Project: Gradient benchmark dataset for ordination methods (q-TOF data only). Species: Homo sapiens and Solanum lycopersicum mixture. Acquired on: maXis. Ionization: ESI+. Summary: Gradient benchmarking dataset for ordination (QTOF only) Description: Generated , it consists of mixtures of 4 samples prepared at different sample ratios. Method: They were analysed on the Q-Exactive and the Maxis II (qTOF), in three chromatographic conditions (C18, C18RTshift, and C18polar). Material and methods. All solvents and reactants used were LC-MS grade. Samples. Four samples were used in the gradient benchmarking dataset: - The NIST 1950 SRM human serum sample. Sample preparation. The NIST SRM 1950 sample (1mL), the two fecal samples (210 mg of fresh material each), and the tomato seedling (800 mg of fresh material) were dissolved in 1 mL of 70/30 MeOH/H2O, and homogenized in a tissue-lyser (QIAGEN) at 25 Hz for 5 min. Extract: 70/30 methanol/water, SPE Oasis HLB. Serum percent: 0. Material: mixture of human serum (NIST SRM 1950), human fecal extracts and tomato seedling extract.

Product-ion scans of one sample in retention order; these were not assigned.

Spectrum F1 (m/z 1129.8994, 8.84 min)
mass/charge, rel. int.
149.1323, 26
163.1474, 22
169.1223, 21
177.1637, 25
195.1380, 32
209.1533, 26
223.1699, 29
245.2260, 25
249.1851, 27
263.2009, 28
323.2730, 44
341.2838, 141
342.2876, 34
359.2943, 1000
360.2975, 246
361.3000, 30

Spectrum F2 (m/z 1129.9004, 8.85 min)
mass/charge, rel. int.
149.1319, 28
163.1479, 25
169.1221, 23
177.1634, 25
191.1795, 20
195.1378, 34
209.1534, 29
223.1693, 28
245.2260, 27
249.1846, 33
263.2005, 28
323.2732, 50
341.2835, 142
342.2872, 36
359.2941, 1000
360.2975, 252
361.3009, 29

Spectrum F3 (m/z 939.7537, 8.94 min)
mass/charge, rel. int.
339.2204, 220
340.2249, 44
357.2311, 506
358.2346, 92
375.2415, 83
639.4873, 1000
640.4912, 360
641.4933, 76

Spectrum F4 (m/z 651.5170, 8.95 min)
mass/charge, rel. int.
323.2558, 126
324.2589, 21
336.1748, 103
337.1815, 42
337.2712, 89
351.2502, 1000
352.2540, 204
353.2559, 24
354.1887, 21
355.1941, 37

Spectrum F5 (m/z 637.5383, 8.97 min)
mass/charge, rel. int.
321.2097, 72
323.2550, 465
324.2578, 98
337.2713, 1000
338.2739, 199
339.2201, 384
339.2775, 26
340.2243, 43
357.2301, 413
358.2362, 57
375.2419, 68

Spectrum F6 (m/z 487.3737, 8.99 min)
mass/charge, rel. int.
98.9845, 16
133.1012, 15
137.0642, 15
144.0816, 21
165.0929, 20
177.1625, 15
187.0358, 19
189.0762, 18
339.2200, 75
357.2409, 18
469.3669, 20
485.2977, 28
485.3407, 56
487.3726, 1000

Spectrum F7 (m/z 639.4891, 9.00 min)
mass/charge, rel. int.
321.2104, 193
322.2160, 46
323.2539, 298
324.2545, 45
337.1666, 35
337.2712, 593
338.2771, 164
339.1638, 25
339.2216, 1000
339.2853, 35
340.2245, 175
357.2307, 979
358.2345, 151
359.2381, 30
375.2427, 145
380.2469, 22
639.4902, 103

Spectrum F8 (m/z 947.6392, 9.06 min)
mass/charge, rel. int.
136.0368, 52
155.0694, 36
177.1655, 25
213.1088, 22
323.2682, 53
341.2908, 27
375.2799, 21
400.2876, 21
418.2241, 39
418.2964, 1000
419.3000, 278
420.2965, 92
443.3432, 28
447.2535, 28
487.3682, 24
494.3245, 207
495.3246, 77
499.3167, 43
512.3341, 101
513.3134, 34
513.3460, 32
619.2559, 24

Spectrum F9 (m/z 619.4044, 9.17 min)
mass/charge, rel. int.
269.9363, 46
289.9428, 57
290.9284, 44
291.9390, 37
331.9529, 118
351.9607, 88
353.9560, 43
373.9659, 37
391.9774, 38
393.9711, 212
395.9676, 37
413.9771, 125
415.9752, 126
455.9887, 190
457.9843, 67
475.9935, 209
477.9894, 417
540.0071, 1000
541.0104, 65
558.0181, 304
561.4003, 70
619.4029, 791

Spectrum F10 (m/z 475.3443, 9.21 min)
mass/charge, rel. int.
137.0977, 55
147.1156, 22
149.0965, 22
164.0828, 141
165.0909, 1000
166.0958, 88
177.0904, 44
178.0500, 46
191.1057, 27
196.0604, 103
197.0673, 20
203.1066, 66
205.1218, 148
439.3172, 26
440.3288, 149
441.3307, 37
458.3374, 114
459.3406, 46

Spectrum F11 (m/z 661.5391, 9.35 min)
mass/charge, rel. int.
321.2394, 1000
322.2427, 211
323.2457, 28
363.2866, 147
364.2924, 26

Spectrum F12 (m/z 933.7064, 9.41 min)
mass/charge, rel. int.
337.2049, 89
355.2155, 251
356.2188, 44
373.2268, 48
635.4556, 1000
636.4587, 381
637.4618, 79

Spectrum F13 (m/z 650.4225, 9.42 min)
mass/charge, rel. int.
215.0576, 130
271.0834, 112
273.0790, 74
285.0815, 53
295.0978, 75
299.1133, 51
309.1145, 48
332.1426, 82
334.1586, 105
350.1544, 219
351.1583, 88
352.1739, 97
353.1769, 253
354.1783, 49
355.1781, 103
369.1891, 75
370.1903, 167
371.1879, 1000
372.1915, 183
373.1884, 272
384.1593, 74
650.4241, 62

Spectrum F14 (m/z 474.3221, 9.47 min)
mass/charge, rel. int.
132.0428, 50
134.0589, 79
149.0941, 22
153.0410, 47
160.0388, 235
165.0878, 25
178.0490, 601
179.0526, 95
196.0276, 23
196.0604, 1000
197.0641, 85
355.2136, 35

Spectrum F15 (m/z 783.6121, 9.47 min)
mass/charge, rel. int.
184.0736, 108
321.2366, 33
321.2764, 70
483.3438, 63
484.3514, 465
485.3590, 1000
486.3645, 270
487.3683, 53

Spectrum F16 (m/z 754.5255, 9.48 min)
mass/charge, rel. int.
184.0735, 179
321.2416, 66
322.2307, 21
355.2137, 23
438.2606, 122
456.2711, 1000
457.2751, 224
457.3229, 92
458.2043, 20
458.2760, 35
458.3319, 28
473.1124, 26
627.4235, 26
752.5092, 28

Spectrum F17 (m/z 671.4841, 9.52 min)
mass/charge, rel. int.
125.0198, 29
321.2400, 210
322.2421, 42
373.2342, 1000
374.2388, 203
375.2415, 29

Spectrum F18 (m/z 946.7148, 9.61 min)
mass/charge, rel. int.
165.0874, 33
321.2815, 33
481.3694, 21
483.3441, 73
484.2532, 23
484.3517, 1000
485.3580, 788
486.3630, 238
487.3525, 26

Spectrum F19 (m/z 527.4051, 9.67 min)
mass/charge, rel. int.
98.9755, 338
109.1016, 53
116.9840, 51
123.1169, 36
135.1185, 50
163.1441, 41
175.1482, 33
179.1788, 32
180.1182, 77
184.0755, 33
189.1219, 1000
190.1236, 76
198.1277, 390
210.1399, 38
321.2791, 57
335.2245, 129
358.2634, 353
358.7654, 205
359.2285, 35
359.2710, 63
377.2373, 463
378.2375, 119

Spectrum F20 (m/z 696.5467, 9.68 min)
mass/charge, rel. int.
189.1215, 226
198.1278, 133
358.2628, 535
358.7649, 260
359.2664, 64
361.2710, 1000
362.2743, 83
377.2361, 95
378.2391, 22

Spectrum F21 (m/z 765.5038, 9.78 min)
mass/charge, rel. int.
86.0863, 51
151.0757, 90
184.0741, 199
285.1823, 50
305.1516, 51
333.1767, 54
335.1935, 55
365.1890, 52
395.1987, 50
413.1798, 58
425.2272, 59
457.3225, 79
622.4104, 678
623.4264, 121
624.4279, 109
640.4201, 1000
641.4238, 362
642.4298, 86
747.4885, 436
748.4949, 145
749.4989, 80
765.5001, 741

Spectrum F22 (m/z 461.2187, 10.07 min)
mass/charge, rel. int.
137.0944, 82
149.0952, 113
151.0778, 56
164.0840, 66
165.0906, 1000
166.0947, 99
177.0918, 38
179.0712, 117
185.0112, 35
189.0055, 47
191.1059, 62
199.0266, 32
203.0219, 48
203.1066, 43
205.1210, 146
245.1527, 26
253.0750, 24
277.0726, 46
309.1484, 39
442.3427, 92
443.3362, 28
461.2123, 29

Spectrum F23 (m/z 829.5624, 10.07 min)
mass/charge, rel. int.
172.0501, 31
184.0719, 33
211.0919, 20
277.2155, 49
285.1659, 22
311.1474, 22
332.1563, 21
387.2751, 22
423.2991, 27
426.2078, 30
426.2741, 846
427.1940, 25
427.2807, 1000
428.2868, 171
429.2813, 22
455.3056, 20
458.2091, 42
463.2873, 22
471.3417, 88
499.3753, 28
574.3249, 27
829.5596, 292

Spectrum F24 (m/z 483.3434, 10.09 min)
mass/charge, rel. int.
107.0880, 36
133.1027, 43
149.1357, 34
151.0808, 45
161.1277, 33
179.0722, 64
188.0935, 45
195.1364, 35
209.0728, 31
277.2108, 37
311.1904, 66
319.2614, 492
320.2641, 119
321.2420, 43
321.2777, 299
322.2888, 32
329.2054, 55
397.2733, 39
461.2506, 33
480.3109, 33
481.3399, 66
483.3419, 1000

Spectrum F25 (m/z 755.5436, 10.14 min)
mass/charge, rel. int.
165.0932, 36
184.0736, 312
343.2585, 21
375.2495, 1000
376.2526, 206
377.2534, 22
403.2806, 322
404.2834, 88
592.4342, 211
593.4432, 73
594.4445, 48
610.4421, 31

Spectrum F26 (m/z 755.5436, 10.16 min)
mass/charge, rel. int.
165.0898, 28
184.0737, 323
328.1548, 27
375.2501, 1000
376.2519, 200
377.2554, 32
403.2815, 365
404.2826, 103
425.3354, 21
532.4257, 21
592.4357, 456
593.4386, 209
594.4417, 47
610.4440, 97
611.4632, 38
717.5116, 54
718.5252, 20

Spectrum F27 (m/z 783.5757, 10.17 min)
mass/charge, rel. int.
184.0728, 375
185.0798, 25
343.2581, 44
399.2499, 29
403.2812, 1000
404.2842, 295

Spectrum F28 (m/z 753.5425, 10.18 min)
mass/charge, rel. int.
165.0911, 67
166.0888, 26
328.1504, 32
375.2491, 1000
376.2576, 179
399.2523, 81
400.2504, 28
403.2814, 388
404.2888, 89
426.3401, 25
590.4209, 35
592.4356, 846
593.4360, 362
594.4351, 60
609.4407, 29
610.3721, 32
610.4457, 185
611.4560, 59
717.5090, 38
718.5226, 30
733.5057, 44
751.5207, 34

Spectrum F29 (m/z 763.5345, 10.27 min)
mass/charge, rel. int.
184.0722, 502
185.0744, 99
191.1097, 29
333.2355, 43
393.2599, 1000
394.2134, 29
394.2636, 268
395.2631, 22
739.9188, 23

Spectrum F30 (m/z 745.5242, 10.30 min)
mass/charge, rel. int.
125.0215, 49
184.0712, 29
331.2222, 25
375.2499, 1000
376.2523, 194
377.2388, 22
393.2614, 279
394.2624, 42
395.2596, 34
403.2804, 113
